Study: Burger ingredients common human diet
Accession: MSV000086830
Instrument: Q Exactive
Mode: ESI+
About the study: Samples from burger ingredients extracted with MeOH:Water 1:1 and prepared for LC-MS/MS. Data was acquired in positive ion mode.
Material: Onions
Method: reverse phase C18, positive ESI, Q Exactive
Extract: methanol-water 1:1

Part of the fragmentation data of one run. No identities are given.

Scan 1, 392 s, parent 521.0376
#mass  RelativeIntensity [%]
63.9290  4
113.0420  11
118.9985  5
152.0270  5
153.0346  8
169.0300  6
185.0071  22
216.9787  22
237.0374  46
270.0172  16
271.0248  8
301.9885  5
343.0283  100
431.0257  37
432.0341  26
521.0397  11

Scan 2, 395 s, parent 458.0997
#mass  RelativeIntensity [%]
111.0267  10
112.0342  4
113.0421  100
129.0369  7
130.9985  4
142.9987  12
144.0065  8
145.0146  8
158.9937  26
161.0093  8
163.0249  24
192.9809  4
215.0550  6
235.0282  7
323.0271  31
413.0406  9

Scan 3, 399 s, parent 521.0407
#mass  RelativeIntensity [%]
153.0347  8
185.0064  9
216.9791  33
237.0373  45
270.0177  22
343.0292  77
431.0264  100
432.0358  24
521.0385  8

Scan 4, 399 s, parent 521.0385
#mass  RelativeIntensity [%]
61.0783  4
68.0423  4
78.9634  5
84.8831  5
104.9836  5
153.0343  10
169.0294  6
185.0071  17
216.9788  28
237.0374  33
270.0164  16
271.0250  13
278.0741  6
290.1033  6
343.0285  100
359.0742  7
431.0269  86
432.0355  19
521.0420  11

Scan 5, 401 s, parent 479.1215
#mass  RelativeIntensity [%]
104.9828  5
113.0421  6
116.0529  8
116.0707  6
177.0332  7
202.0535  6
219.0800  17
251.0520  11
317.0659  100

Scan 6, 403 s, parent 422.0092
#mass  RelativeIntensity [%]
58.0657  18
73.0110  9
104.9829  53
113.0418  6
116.0529  8
128.0705  4
136.9548  13
145.0320  41
147.0298  19
160.0430  12
162.0586  100
168.9271  4
179.0020  13
192.0149  5
194.0307  41
210.9743  6
226.0028  16
257.9749  5
300.0222  6

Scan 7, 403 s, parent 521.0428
#mass  RelativeIntensity [%]
73.0109  7
104.9829  45
111.9958  6
113.0423  5
147.0302  6
151.0201  5
152.0269  6
153.0342  9
169.0292  5
181.0175  6
185.0068  20
189.0327  4
216.9792  56
237.0375  30
247.2767  4
270.0180  16
271.0246  7
292.0255  4
311.3099  4
343.0284  100
431.0271  88
432.0354  18
467.1897  5
521.0401  7

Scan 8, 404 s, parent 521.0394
#mass  RelativeIntensity [%]
73.0109  5
104.9830  37
113.0419  5
147.0297  10
151.0186  4
152.0267  6
153.0346  4
169.0305  5
170.0820  7
185.0069  15
216.9790  53
237.0377  14
257.0592  5
270.0166  9
341.0275  4
343.0291  52
431.0269  100
432.0331  5
442.4605  4
521.0415  7

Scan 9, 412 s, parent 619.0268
#mass  RelativeIntensity [%]
111.9955  18
185.0070  71
230.9951  15
232.0030  23
321.0090  100

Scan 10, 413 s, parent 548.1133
#mass  RelativeIntensity [%]
69.0704  5
97.0650  8
101.0420  8
111.0265  9
113.0421  100
129.0369  14
131.0528  7
142.9988  7
145.0142  17
158.9935  6
161.0092  6
163.0251  14
235.0279  5
323.0280  6
413.0417  11

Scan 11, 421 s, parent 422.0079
#mass  RelativeIntensity [%]
58.0657  15
73.0110  7
104.9829  41
113.0422  5
115.0578  7
116.0531  6
136.9551  11
145.0150  5
145.0320  36
147.0298  14
160.0429  13
162.0586  100
168.9277  5
179.0017  12
192.0154  6
194.0307  29
210.9738  5
226.0028  12
257.9751  4

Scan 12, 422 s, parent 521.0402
#mass  RelativeIntensity [%]
113.0418  11
151.0190  6
152.0277  6
153.0347  6
185.0070  15
216.9787  38
237.0380  18
270.0169  5
303.0510  5
343.0292  53
359.0755  11
431.0273  100
432.0358  11
521.0391  8

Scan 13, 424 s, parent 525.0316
#mass  RelativeIntensity [%]
111.9955  7
113.0421  5
151.0191  4
185.0069  100
257.0101  14
345.0083  14
346.0182  5
435.0222  7

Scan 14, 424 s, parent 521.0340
#mass  RelativeIntensity [%]
87.9032  6
113.0420  20
146.0362  8
152.0258  7
153.0349  8
166.1047  6
171.8152  6
185.0069  14
216.9785  32
237.0380  11
340.3636  8
343.0287  61
427.2052  8
431.0266  100
432.0366  9
489.4055  7

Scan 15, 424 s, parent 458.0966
#mass  RelativeIntensity [%]
101.0417  5
111.0262  11
112.0342  4
113.0421  84
129.0372  7
130.9985  4
142.9986  27
144.0069  5
145.0141  11
158.9935  30
161.0096  12
163.0248  16
323.0266  100
413.0416  6

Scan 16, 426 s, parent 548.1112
#mass  RelativeIntensity [%]
69.0704  4
97.0650  6
101.0421  7
111.0265  8
113.0421  100
129.0370  11
131.0526  4
142.9986  7
145.0143  12
158.9935  8
161.0092  7
163.0248  17
235.0284  5
323.0267  9
413.0413  13

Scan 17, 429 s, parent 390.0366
#mass  RelativeIntensity [%]
58.0657  13
104.9830  18
113.0421  35
115.0578  15
116.0530  9
122.0272  12
145.0320  40
162.0586  100
176.9865  10
194.0306  11
220.0838  5

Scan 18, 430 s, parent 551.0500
#mass  RelativeIntensity [%]
99.0266  9
111.0266  7
113.0422  13
115.0578  5
127.0209  6
142.9980  6
153.0185  100
181.0135  5
184.9727  5
231.0478  14
232.0562  10
249.0046  8
259.0427  36
260.0506  52
263.0207  16
288.9988  10
291.0153  5
301.0345  11
302.0421  6
304.0046  5
305.0123  14
307.0099  13
317.0121  14
368.0379  8
369.0425  6
395.0587  14
411.0544  20

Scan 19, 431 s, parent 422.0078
#mass  RelativeIntensity [%]
58.0657  18
73.0111  8
104.9829  53
113.0421  6
115.0579  4
116.0530  7
120.0115  4
136.9550  15
145.0320  39
147.0299  20
160.0431  16
162.0586  100
179.0020  15
192.0147  6
194.0308  40
210.9742  6
226.0028  16
257.9749  5
300.0222  4

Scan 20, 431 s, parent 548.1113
#mass  RelativeIntensity [%]
101.0422  5
111.0264  7
112.0341  5
113.0422  100
129.0370  8
131.0530  5
142.9987  10
145.0143  11
158.9936  22
161.0095  6
163.0248  25
235.0288  6
305.0145  5
323.0270  22
413.0407  16

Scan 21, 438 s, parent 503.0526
#mass  RelativeIntensity [%]
101.0422  5
111.0266  6
112.0344  6
113.0422  100
129.0371  9
142.9985  7
145.0143  11
158.9937  10
161.0093  5
163.0248  30
235.0286  5
323.0272  13
413.0403  6

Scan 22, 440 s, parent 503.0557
#mass  RelativeIntensity [%]
69.0704  5
101.0421  5
111.0266  5
112.0342  5
113.0421  100
129.0370  10
142.9987  7
145.0142  11
158.9935  10
161.0090  5
163.0249  26
235.0284  6
323.0269  12
413.0403  7

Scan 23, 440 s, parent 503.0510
#mass  RelativeIntensity [%]
101.0420  6
111.0265  5
112.0343  5
113.0421  100
129.0371  11
142.9985  6
145.0142  11
158.9936  9
161.0091  6
163.0248  30
235.0285  6
323.0270  14
413.0405  7

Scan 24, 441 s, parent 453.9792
#mass  RelativeIntensity [%]
58.0658  12
73.0110  6
104.9829  14
113.0423  6
116.0530  9
128.0711  5
136.9550  10
145.0320  38
147.0299  19
151.9843  4
152.9924  5
160.0432  9
162.0586  100
168.9275  4
193.0231  5
194.0309  9
208.9771  6
257.9758  9

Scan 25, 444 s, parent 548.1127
#mass  RelativeIntensity [%]
111.0264  7
112.0345  5
113.0421  100
129.0369  6
142.9987  11
144.0063  4
145.0142  8
153.0552  4
158.9935  21
161.0091  9
162.0589  5
163.0248  25
192.9817  4
215.0555  5
235.0278  7
323.0267  47
413.0401  18

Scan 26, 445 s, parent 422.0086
#mass  RelativeIntensity [%]
58.0657  15
73.0111  9
104.9829  53
113.0420  7
114.0375  4
116.0531  7
122.0272  5
136.9550  14
145.0320  40
147.0299  25
160.0432  16
162.0586  100
168.9275  4
179.0020  12
192.0151  6
194.0307  34
210.9732  6
226.0027  17
257.9753  5
268.0507  8
300.0213  5
331.9933  5

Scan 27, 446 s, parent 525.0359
#mass  RelativeIntensity [%]
151.0188  15
185.0068  70
257.0103  21
345.0087  100
346.0179  7
347.0259  4
435.0217  21

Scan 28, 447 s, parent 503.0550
#mass  RelativeIntensity [%]
101.0423  4
111.0265  8
112.0343  5
113.0421  100
129.0370  6
142.9986  14
144.0064  4
145.0140  7
158.9935  22
161.0090  7
163.0249  21
323.0268  30
413.0422  5

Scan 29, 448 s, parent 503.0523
#mass  RelativeIntensity [%]
111.0266  9
112.0343  4
113.0421  100
129.0368  5
130.9986  5
142.9986  15
145.0142  7
158.9936  32
161.0090  7
163.0250  25
192.9812  4
305.0158  5
323.0266  34

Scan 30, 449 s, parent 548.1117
#mass  RelativeIntensity [%]
101.0420  4
111.0265  10
112.0345  4
113.0421  100
129.0369  5
130.9988  5
142.9987  14
145.0142  7
158.9936  34
161.0093  8
163.0248  27
192.9816  6
323.0268  55
413.0403  12

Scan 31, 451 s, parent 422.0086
#mass  RelativeIntensity [%]
58.0657  16
73.0110  8
104.9829  46
113.0421  11
114.0378  4
115.0578  4
116.0531  7
136.9550  14
145.0320  39
147.0298  25
160.0428  15
162.0585  100
168.9267  5
179.0019  14
192.0148  6
194.0307  32
210.9744  5
226.0027  17
226.9691  4
257.9740  5
268.0502  5
300.0222  5

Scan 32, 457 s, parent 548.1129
#mass  RelativeIntensity [%]
97.0651  4
101.0423  4
111.0265  11
112.0344  6
113.0421  100
129.0370  8
130.9989  5
142.9987  17
144.0066  7
145.0143  11
158.9935  33
161.0094  11
163.0249  23
192.9807  6
194.9962  6
323.0268  91
413.0414  14

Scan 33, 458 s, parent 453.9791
#mass  RelativeIntensity [%]
58.0657  16
73.0110  8
102.9673  4
104.9828  17
113.0421  11
115.0580  5
116.0530  7
118.9986  5
120.0120  4
136.9550  16
145.0320  43
147.0298  11
160.0432  7
162.0587  100
194.0302  8
208.9771  6
210.9749  6

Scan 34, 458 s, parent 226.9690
#mass  RelativeIntensity [%]
113.0421  100
147.0298  11
163.0248  6
226.9691  36

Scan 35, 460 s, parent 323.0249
#mass  RelativeIntensity [%]
73.0111  5
99.0266  11
104.9829  13
111.0264  94
112.0345  16
113.0422  12
118.9599  23
127.0212  6
128.0292  6
128.9806  63
130.9984  6
131.0530  5
140.9820  4
142.9981  18
144.0065  76
145.0142  20
153.0348  15
158.9937  5
160.0019  10
161.0095  17
163.0256  5
174.9710  13
192.9788  100
217.0191  9
323.0250  50

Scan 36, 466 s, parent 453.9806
#mass  RelativeIntensity [%]
58.0657  17
73.0110  11
104.9829  22
113.0421  14
115.0583  6
116.0530  10
118.9989  6
122.0276  5
136.9549  22
145.0152  8
145.0319  47
147.0299  15
160.0429  9
162.0585  100
168.9276  5
179.0018  8
194.0319  8
208.9749  8
210.9742  10
226.0038  6
300.0232  5
331.9946  5

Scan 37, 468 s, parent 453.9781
#mass  RelativeIntensity [%]
58.0657  16
73.0111  10
102.9671  4
104.9829  20
113.0420  13
115.0577  7
116.0529  10
116.9831  4
118.9984  6
122.0271  4
136.9550  25
145.0320  51
147.0300  14
160.0428  8
162.0586  100
168.9278  4
179.0018  10
194.0307  9
208.9763  6
210.9742  9
226.0030  4
300.0222  5
331.9942  6

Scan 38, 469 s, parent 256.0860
#mass  RelativeIntensity [%]
61.0112  5
73.0110  24
83.0858  13
87.0266  11
101.0421  15
104.9829  100
113.0422  11
137.0092  60
145.0323  4
147.0299  92
167.0861  27

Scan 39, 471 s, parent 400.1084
#mass  RelativeIntensity [%]
74.0968  25
111.0265  100
113.0420  6
128.0292  8
129.0367  7
142.9989  5
144.0063  7
174.9708  76
192.9814  34
282.9960  7
323.0259  14

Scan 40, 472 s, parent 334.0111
#mass  RelativeIntensity [%]
58.0657  6
73.0110  5
75.0267  6
104.9829  10
115.0578  7
116.0530  4
117.0734  100
145.0320  18
162.0586  37
